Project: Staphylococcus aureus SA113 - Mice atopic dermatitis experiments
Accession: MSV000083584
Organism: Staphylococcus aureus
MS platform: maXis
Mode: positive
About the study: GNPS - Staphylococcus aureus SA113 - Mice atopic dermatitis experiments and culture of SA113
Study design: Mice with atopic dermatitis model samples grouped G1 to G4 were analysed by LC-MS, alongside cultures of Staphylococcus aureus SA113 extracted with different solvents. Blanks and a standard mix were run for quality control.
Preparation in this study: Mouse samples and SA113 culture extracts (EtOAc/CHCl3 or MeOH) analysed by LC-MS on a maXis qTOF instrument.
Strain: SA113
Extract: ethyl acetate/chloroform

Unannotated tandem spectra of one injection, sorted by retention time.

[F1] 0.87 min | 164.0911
{"mz": [162.080, 149.057, 147.048, 131.044, 122.058, 120.961, 120.085, 107.048, 99.047], "height": [12.39, 4.82, 12.39, 5.50, 9.40, 3.90, 100.00, 7.80, 13.53]}

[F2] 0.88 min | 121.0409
{"mz": [121.042, 103.079, 103.059, 94.990, 93.070, 90.048, 89.058, 85.063], "height": [100.00, 30.38, 15.05, 2.21, 9.39, 10.50, 12.85, 6.49]}

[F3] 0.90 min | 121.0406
{"mz": [121.041, 119.004, 107.063, 104.076, 103.078, 102.974, 89.062], "height": [100.00, 3.95, 1.32, 2.80, 31.49, 4.36, 25.73]}

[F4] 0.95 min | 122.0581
{"mz": [122.058, 105.070, 103.076, 90.063, 89.062, 85.072, 79.057], "height": [100.00, 47.39, 74.37, 10.12, 9.28, 8.26, 5.40]}

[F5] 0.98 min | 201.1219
{"mz": [201.124, 179.098, 176.973, 174.130, 173.128, 173.109, 171.098, 167.040, 160.078, 156.141, 138.048, 130.069, 129.102, 125.023, 120.984, 101.068, 100.074, 86.101], "height": [100.00, 4.71, 4.89, 3.46, 11.81, 8.26, 8.17, 6.13, 4.97, 3.29, 5.24, 6.04, 5.86, 4.26, 4.00, 4.00, 4.44, 4.00]}

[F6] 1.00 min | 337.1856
{"mz": [170.100, 170.072, 169.098], "height": [10.34, 3.13, 100.00]}

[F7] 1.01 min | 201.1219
{"mz": [201.125, 195.903, 184.051, 183.103, 173.128, 167.107, 160.953, 125.055, 115.095, 113.110, 108.092, 86.085], "height": [100.00, 2.55, 3.52, 5.17, 13.93, 0.90, 3.45, 3.38, 4.97, 3.59, 3.38, 3.17]}

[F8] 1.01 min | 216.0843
{"mz": [216.085, 199.133, 197.121, 197.081, 189.089, 189.019, 187.118, 181.085, 156.081, 155.072, 151.079, 125.098, 95.047], "height": [100.00, 4.62, 6.93, 12.40, 15.33, 9.03, 12.82, 9.24, 11.13, 6.51, 8.83, 3.99, 7.14]}

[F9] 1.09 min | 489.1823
{"mz": [477.149, 469.157, 307.066, 283.161, 247.099, 246.097, 245.095, 209.139, 182.102, 182.075, 181.096, 181.035], "height": [3.38, 3.13, 4.37, 3.21, 4.12, 22.99, 100.00, 3.13, 3.79, 4.37, 72.41, 3.71]}

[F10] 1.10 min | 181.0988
{"mz": [181.098, 173.051, 171.807, 164.095, 163.946, 159.964, 158.978, 157.978, 153.091, 141.087, 140.054, 123.088, 123.079, 123.045, 122.058, 121.092, 121.046, 88.038], "height": [100.00, 2.25, 1.61, 12.39, 1.57, 2.62, 2.05, 1.45, 1.21, 2.09, 1.93, 3.02, 2.37, 3.78, 1.89, 2.21, 2.98, 0.64]}

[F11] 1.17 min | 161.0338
{"mz": [161.034, 148.962, 145.120, 145.076, 125.058, 121.044, 102.092, 100.078], "height": [100.00, 9.38, 3.89, 10.99, 26.54, 16.02, 39.36, 10.75]}

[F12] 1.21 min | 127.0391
{"mz": [127.040, 94.925, 84.961], "height": [100.00, 5.99, 10.53]}

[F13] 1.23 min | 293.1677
{"mz": [293.172, 277.101, 269.044, 249.109, 248.110, 195.086, 192.992, 173.106, 159.033, 153.055, 129.103, 123.084], "height": [100.00, 20.59, 12.09, 16.66, 19.29, 17.32, 22.88, 16.66, 18.96, 21.57, 31.05, 3.59]}

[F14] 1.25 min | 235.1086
{"mz": [235.110, 177.949, 136.077, 107.051], "height": [100.00, 2.41, 7.64, 15.28]}

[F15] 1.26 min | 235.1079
{"mz": [235.108, 212.108, 207.113, 177.088, 163.093, 160.076, 137.076, 136.077, 131.035, 129.063, 123.049, 122.057, 107.050, 93.072], "height": [100.00, 5.10, 15.15, 7.17, 9.09, 4.96, 6.61, 14.33, 7.44, 19.84, 7.30, 7.44, 30.44, 6.88]}

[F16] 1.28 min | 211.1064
{"mz": [211.103, 195.246, 195.122, 183.108, 177.105, 175.112, 169.099, 166.109, 165.093, 163.103, 155.158, 142.101, 141.102, 113.110, 113.033], "height": [100.00, 6.11, 82.42, 20.61, 22.52, 14.50, 64.11, 12.98, 14.88, 30.91, 16.80, 4.20, 42.36, 11.83, 25.20]}

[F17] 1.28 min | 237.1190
{"mz": [207.103, 175.088, 171.002, 152.942], "height": [100.00, 63.33, 61.67, 76.67]}

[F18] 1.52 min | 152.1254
{"mz": [148.029, 135.102, 135.061, 135.040, 97.037], "height": [4.91, 100.00, 9.19, 8.40, 10.62]}

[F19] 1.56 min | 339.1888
{"mz": [206.105, 205.098, 189.076, 188.071, 146.062], "height": [10.18, 100.00, 11.70, 76.86, 5.71]}

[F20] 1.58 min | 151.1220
{"mz": [151.125, 135.102, 135.066, 117.094, 92.899, 89.060], "height": [100.00, 68.02, 6.42, 4.42, 5.37, 7.79]}

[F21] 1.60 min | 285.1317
{"mz": [285.135, 268.119, 267.142, 266.138, 266.071, 257.146, 239.140, 239.058, 238.101, 237.228, 213.119, 171.115, 166.058, 138.066, 120.075, 114.088, 110.073, 104.044], "height": [100.00, 10.99, 11.25, 10.47, 5.76, 11.52, 12.04, 15.71, 10.99, 12.83, 9.95, 18.85, 20.15, 19.63, 21.20, 31.42, 24.34, 11.78]}

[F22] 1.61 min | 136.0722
{"mz": [136.074, 117.089, 91.075, 90.061, 89.061], "height": [63.22, 14.56, 11.68, 11.68, 100.00]}

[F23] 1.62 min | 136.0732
{"mz": [136.073, 134.115, 118.092, 117.090, 117.065, 114.077, 90.882, 90.058, 89.058], "height": [98.37, 11.47, 47.55, 26.77, 15.30, 20.23, 12.57, 24.59, 100.00]}

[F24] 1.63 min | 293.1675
{"mz": [293.168, 276.154, 247.156, 237.131, 235.096, 221.180, 219.163, 187.153, 181.081, 173.092, 158.151, 158.072, 157.085, 157.052, 130.089, 128.090, 127.091, 84.081], "height": [100.00, 9.86, 6.83, 7.74, 7.74, 6.68, 14.87, 9.71, 7.28, 32.18, 7.14, 13.35, 33.23, 8.80, 7.89, 6.07, 7.28, 9.86]}

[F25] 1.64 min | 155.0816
{"mz": [155.083, 137.103], "height": [100.00, 6.08]}

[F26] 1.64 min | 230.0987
{"mz": [221.015, 212.112, 206.994, 203.083, 171.108, 171.086, 170.983, 170.110, 169.124], "height": [40.66, 100.00, 27.74, 29.03, 72.92, 21.95, 38.72, 22.59, 32.26]}

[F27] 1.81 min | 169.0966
{"mz": [169.095, 143.108, 142.101, 141.102, 126.090, 115.052, 113.111, 110.058, 99.056, 97.065], "height": [100.00, 11.44, 5.46, 56.05, 13.92, 8.06, 39.40, 8.84, 9.75, 13.27]}

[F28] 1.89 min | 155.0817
{"mz": [155.083, 143.973, 137.066, 127.051, 110.053, 99.057, 99.037, 93.072], "height": [100.00, 6.70, 12.18, 9.28, 12.02, 6.39, 6.54, 7.46]}

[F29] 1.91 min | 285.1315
{"mz": [269.145, 268.106, 267.118, 257.135, 239.134, 233.102, 229.152, 213.102, 213.082, 197.055, 192.104, 171.089, 166.063, 155.042, 145.104, 120.075, 110.070, 99.080], "height": [22.48, 23.44, 16.27, 25.82, 19.62, 23.92, 20.09, 18.66, 29.17, 30.61, 31.10, 24.39, 72.71, 22.96, 33.48, 24.39, 100.00, 27.76]}

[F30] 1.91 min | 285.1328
{"mz": [285.134, 269.148, 269.109, 266.258, 257.141, 247.078, 229.160, 225.107, 225.067, 213.150, 212.125, 203.082, 169.100, 166.060, 137.057, 120.080, 114.094, 110.072], "height": [100.00, 2.61, 2.21, 2.33, 10.35, 1.98, 4.66, 3.99, 3.95, 2.57, 4.98, 3.32, 3.56, 3.12, 2.29, 1.90, 1.90, 3.52]}
